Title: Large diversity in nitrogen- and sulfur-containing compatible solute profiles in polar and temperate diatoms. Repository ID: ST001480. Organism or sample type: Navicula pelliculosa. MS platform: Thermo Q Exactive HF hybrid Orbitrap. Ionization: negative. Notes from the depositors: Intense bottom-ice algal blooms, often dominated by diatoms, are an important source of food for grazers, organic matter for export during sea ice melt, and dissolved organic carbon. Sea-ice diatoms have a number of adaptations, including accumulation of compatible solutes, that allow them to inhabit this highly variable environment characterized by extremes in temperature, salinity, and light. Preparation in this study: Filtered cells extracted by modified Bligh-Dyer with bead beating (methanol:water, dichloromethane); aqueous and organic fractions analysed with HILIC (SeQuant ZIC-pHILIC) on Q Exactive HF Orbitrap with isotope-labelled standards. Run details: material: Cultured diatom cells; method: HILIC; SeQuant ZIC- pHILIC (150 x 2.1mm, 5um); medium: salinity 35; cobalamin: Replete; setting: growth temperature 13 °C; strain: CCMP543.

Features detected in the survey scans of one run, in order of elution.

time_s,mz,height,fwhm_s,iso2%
556,155.017,2.1e5,5,-
556,122.035,1.9e5,12,-
556,239.106,4.1e4,7,-
556,200.094,3.9e4,6,-
557,110.925,2.5e5,60,-
557,146.866,2.2e5,83,-
557,286.912,1.9e5,5,-
557,112.922,1.7e5,62,-
557,66.009,1.5e5,13,-
557,61.017,1.5e5,12,-
557,116.024,1.2e5,12,-
557,108.019,1.0e5,10,-
557,172.062,1.0e5,11,-
557,288.910,8.9e4,8,-
557,171.077,8.1e4,9,-
557,155.014,7.8e4,10,-
557,174.078,6.5e4,10,-
557,108.056,6.3e4,8,-
557,161.083,5.4e4,11,-
557,228.089,4.9e4,8,-
557,139.050,4.4e4,11,-
558,144.869,2.2e5,67,-
558,198.954,1.3e5,9,-
558,148.863,8.9e4,5,-
558,126.903,7.7e4,12,-
558,154.947,5.6e4,5,-
558,268.902,4.9e4,10,-
558,174.860,4.4e4,6,-
559,132.867,5.4e5,10,-
559,79.956,3.5e5,9,-
559,155.017,2.9e5,7,-
559,187.097,2.5e5,23,-
559,312.909,1.1e5,7,-
559,330.919,7.5e4,4,-
559,259.130,6.3e4,9,-
559,443.821,5.8e4,11,-
559,136.990,4.4e4,6,-
559,199.170,4.1e4,9,-
560,136.051,2.1e5,8,-
560,242.115,2.0e5,6,-
560,173.046,1.2e5,8,-
560,210.078,8.1e4,12,-
560,202.073,8.0e4,12,-
560,162.078,5.4e4,7,-
560,96.056,5.0e4,7,-
561,60.983,3.8e5,14,-
561,247.941,3.4e5,12,-
561,213.973,2.9e5,11,-
561,211.964,2.5e5,12,-
561,188.092,2.1e5,12,-
561,213.961,1.4e5,12,-
561,60.979,1.4e5,11,-
561,111.019,9.8e4,13,-
561,251.935,9.0e4,7,-
561,189.994,8.0e4,9,-
561,129.091,4.8e4,5,-
562,179.034,1.5e5,8,-
562,242.104,1.1e5,12,-
562,180.859,7.6e4,10,-
562,128.900,7.6e4,7,-
562,123.019,6.6e4,8,-
562,174.828,6.1e4,7,-
562,245.115,4.1e4,6,-
563,167.836,3.6e5,11,-
563,144.056,1.3e5,12,-
563,388.984,1.3e5,9,-
563,198.078,1.2e5,17,-
563,381.141,7.8e4,7,-
563,149.045,7.7e4,12,-
563,508.032,6.7e4,8,-
563,119.024,6.2e4,21,-
563,87.019,6.0e4,10,-
563,133.059,5.5e4,15,-
563,144.029,4.1e5,10,-
563,249.938,2.4e5,11,-
563,171.831,2.3e5,12,-
563,368.987,1.4e5,9,-
563,486.038,1.4e5,8,-
563,124.051,1.4e5,17,-
563,72.992,1.1e5,51,-
563,73.028,9.2e4,11,-
563,152.871,5.7e4,10,-
563,172.007,5.6e4,35,-
564,211.977,7.0e5,11,-
564,191.019,6.4e5,12,-
564,132.867,6.3e5,7,-
564,169.833,3.7e5,11,-
564,237.124,3.2e5,22,-
564,366.990,2.7e5,10,-
564,135.894,2.5e5,14,-
564,163.024,1.6e5,9,-
564,215.092,1.4e5,11,-
564,61.027,1.3e5,9,-
564,132.899,1.2e5,13,-
564,426.945,7.7e4,5,-
564,138.019,6.5e4,21,-
564,311.169,6.5e4,9,-
565,167.020,6.3e5,9,-
565,165.040,3.2e5,15,-
565,170.833,2.6e5,19,-
